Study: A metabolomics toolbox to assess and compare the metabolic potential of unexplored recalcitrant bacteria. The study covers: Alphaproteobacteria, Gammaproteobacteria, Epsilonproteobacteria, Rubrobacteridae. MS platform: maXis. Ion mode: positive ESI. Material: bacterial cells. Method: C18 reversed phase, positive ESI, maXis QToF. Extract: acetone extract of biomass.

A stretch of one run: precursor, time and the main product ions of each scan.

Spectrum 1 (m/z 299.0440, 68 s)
{"moz": [299.0441, 261.0872, 239.1057],
 "rel_int": [100, 4, 4]}

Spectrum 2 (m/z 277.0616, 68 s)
{"moz": [277.0621, 261.0870],
 "rel_int": [100, 5]}

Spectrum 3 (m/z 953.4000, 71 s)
{"moz": [479.2025, 478.2073, 477.2046, 241.1025, 240.1088, 239.1058, 131.1179],
 "rel_int": [3, 5, 26, 4, 10, 100, 2]}

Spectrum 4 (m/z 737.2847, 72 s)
{"moz": [515.1521, 501.1821, 500.1891, 499.1857, 277.0536, 263.0849, 262.0913, 261.0879, 240.1089, 239.1058, 157.1338, 131.1176],
 "rel_int": [2, 1, 3, 15, 3, 4, 9, 100, 2, 10, 4, 1]}

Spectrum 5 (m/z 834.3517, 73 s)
{"moz": [479.2016, 478.2070, 477.2043, 241.1031, 240.1090, 239.1060, 131.1180],
 "rel_int": [2, 4, 22, 5, 10, 100, 3]}

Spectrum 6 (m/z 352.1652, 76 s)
{"moz": [261.0876, 241.1028, 240.1095, 239.1061, 152.0371, 131.1193, 114.0663, 86.0714, 70.0650],
 "rel_int": [10, 4, 7, 100, 4, 3, 65, 3, 6]}

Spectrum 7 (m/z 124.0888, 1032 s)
{"moz": [124.0872, 122.0965, 108.0445],
 "rel_int": [100, 31, 21]}

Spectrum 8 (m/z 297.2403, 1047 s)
{"moz": [297.2406, 90.9764, 74.0965],
 "rel_int": [100, 21, 18]}

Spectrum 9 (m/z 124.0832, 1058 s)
{"moz": [122.0969, 108.0442, 83.0601, 80.0495],
 "rel_int": [100, 38, 17, 15]}

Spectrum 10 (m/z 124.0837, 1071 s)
{"moz": [124.0870, 122.0964, 108.0442, 83.0602],
 "rel_int": [100, 31, 13, 5]}

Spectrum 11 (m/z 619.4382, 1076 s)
{"moz": [619.4395, 290.9250, 269.9369, 267.9422, 248.9178, 247.9332, 245.9368, 229.9231, 228.9113, 227.9259, 225.9288, 210.9198, 164.9593],
 "rel_int": [100, 7, 7, 9, 9, 9, 15, 14, 15, 17, 11, 8, 7]}

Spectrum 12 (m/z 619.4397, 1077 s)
{"moz": [619.4387, 540.0069, 269.9374, 267.9416, 254.9258, 248.9175, 247.9336, 246.9214, 245.9369, 243.9402, 229.9222, 228.9103, 227.9261, 225.9308, 212.9155, 186.9639],
 "rel_int": [100, 7, 6, 8, 7, 7, 9, 9, 8, 8, 13, 17, 18, 8, 10, 6]}

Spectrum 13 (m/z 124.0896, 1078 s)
{"moz": [124.0871, 122.0965, 108.0442, 83.0602, 80.0494],
 "rel_int": [100, 35, 9, 7, 4]}

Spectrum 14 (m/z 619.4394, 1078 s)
{"moz": [619.4384, 274.9335, 267.9419, 254.9253, 248.9176, 246.9202, 245.9371, 243.9401, 229.9225, 228.9093, 227.9264, 226.9143, 225.9315, 212.9164],
 "rel_int": [100, 8, 8, 7, 6, 8, 12, 7, 13, 15, 23, 10, 13, 22]}

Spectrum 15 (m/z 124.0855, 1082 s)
{"moz": [124.0873, 122.0965, 108.0446, 83.0602, 80.0494],
 "rel_int": [100, 27, 7, 6, 5]}

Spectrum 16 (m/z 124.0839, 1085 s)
{"moz": [124.0872, 122.0969, 108.0449],
 "rel_int": [100, 21, 9]}

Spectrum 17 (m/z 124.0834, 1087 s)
{"moz": [124.0871, 122.0965, 108.0445, 83.0606],
 "rel_int": [100, 32, 10, 8]}

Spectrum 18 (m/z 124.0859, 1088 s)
{"moz": [124.0871, 122.0965, 108.0448, 83.0601],
 "rel_int": [100, 35, 14, 7]}

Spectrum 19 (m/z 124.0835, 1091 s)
{"moz": [124.0872, 122.0965, 108.0448, 83.0604],
 "rel_int": [100, 26, 9, 5]}

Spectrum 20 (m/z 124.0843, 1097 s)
{"moz": [124.0871, 122.0964, 108.0449, 83.0599],
 "rel_int": [100, 31, 6, 5]}

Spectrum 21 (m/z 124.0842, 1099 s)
{"moz": [124.0872, 122.0965, 108.0447, 83.0606, 82.0652],
 "rel_int": [100, 35, 9, 7, 5]}

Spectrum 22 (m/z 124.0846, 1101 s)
{"moz": [124.0871, 122.0966, 108.0445, 82.0650],
 "rel_int": [100, 34, 7, 4]}

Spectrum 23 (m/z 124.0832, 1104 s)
{"moz": [124.0870, 122.0968, 108.0451, 83.0601],
 "rel_int": [100, 32, 7, 6]}

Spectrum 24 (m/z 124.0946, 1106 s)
{"moz": [122.0966, 108.0445, 106.0653],
 "rel_int": [100, 20, 14]}

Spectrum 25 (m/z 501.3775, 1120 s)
{"moz": [501.3767, 226.9519, 158.9639, 90.9770],
 "rel_int": [100, 14, 8, 7]}

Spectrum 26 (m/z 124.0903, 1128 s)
{"moz": [124.0871, 122.0965, 83.0607, 80.0495],
 "rel_int": [100, 34, 6, 5]}

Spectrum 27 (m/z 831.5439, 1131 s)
{"moz": [831.5436, 226.9509],
 "rel_int": [100, 3]}

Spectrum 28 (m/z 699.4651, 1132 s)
{"moz": [699.4651, 226.9534, 90.9768],
 "rel_int": [100, 11, 4]}

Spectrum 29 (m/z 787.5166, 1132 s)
{"moz": [787.5184],
 "rel_int": [100]}

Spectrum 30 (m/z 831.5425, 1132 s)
{"moz": [831.5433],
 "rel_int": [100]}

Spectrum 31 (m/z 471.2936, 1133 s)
{"moz": [471.2931, 307.2645],
 "rel_int": [100, 3]}

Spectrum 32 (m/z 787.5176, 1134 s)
{"moz": [787.5178, 226.9521],
 "rel_int": [100, 1]}

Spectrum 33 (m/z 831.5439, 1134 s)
{"moz": [831.5432, 551.3052],
 "rel_int": [100, 1]}

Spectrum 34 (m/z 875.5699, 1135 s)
{"moz": [875.5710, 226.9520],
 "rel_int": [100, 2]}

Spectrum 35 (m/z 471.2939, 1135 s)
{"moz": [471.2926, 307.2637],
 "rel_int": [100, 2]}

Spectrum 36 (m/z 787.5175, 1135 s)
{"moz": [787.5164, 226.9528],
 "rel_int": [100, 1]}

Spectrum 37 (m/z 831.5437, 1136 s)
{"moz": [831.5440, 551.3026],
 "rel_int": [100, 1]}

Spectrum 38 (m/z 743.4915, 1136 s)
{"moz": [743.4913],
 "rel_int": [100]}

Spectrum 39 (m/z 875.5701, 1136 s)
{"moz": [875.5696],
 "rel_int": [100]}

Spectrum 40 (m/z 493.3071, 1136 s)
{"moz": [493.3057, 307.2613],
 "rel_int": [100, 2]}

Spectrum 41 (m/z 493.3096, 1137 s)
{"moz": [493.3060, 307.2631],
 "rel_int": [100, 4]}

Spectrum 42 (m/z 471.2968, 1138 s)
{"moz": [471.2926, 265.9624, 200.9528],
 "rel_int": [100, 3, 3]}

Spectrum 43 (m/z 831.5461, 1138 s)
{"moz": [831.5436, 226.9526],
 "rel_int": [100, 3]}

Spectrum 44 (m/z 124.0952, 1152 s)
{"moz": [122.0964, 108.0444, 83.0601],
 "rel_int": [100, 12, 24]}

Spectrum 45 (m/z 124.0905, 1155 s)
{"moz": [124.0872, 122.0966, 108.0443, 83.0601, 82.0652],
 "rel_int": [100, 30, 7, 5, 3]}

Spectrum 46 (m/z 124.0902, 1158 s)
{"moz": [124.0873, 122.0967, 108.0447, 83.0604, 77.0385],
 "rel_int": [100, 35, 8, 8, 4]}

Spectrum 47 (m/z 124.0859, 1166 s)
{"moz": [124.0870, 122.0966, 108.0453, 106.0653, 77.0385],
 "rel_int": [100, 40, 4, 4, 4]}

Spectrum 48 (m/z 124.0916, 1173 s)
{"moz": [122.0963, 108.0442, 106.0650, 83.0605],
 "rel_int": [100, 13, 10, 17]}

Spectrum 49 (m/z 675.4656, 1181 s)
{"moz": [675.4644, 401.3011],
 "rel_int": [100, 5]}

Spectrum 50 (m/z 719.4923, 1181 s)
{"moz": [719.4910, 242.9258],
 "rel_int": [100, 4]}

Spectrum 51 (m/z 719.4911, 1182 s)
{"moz": [719.4913, 226.9513],
 "rel_int": [100, 6]}
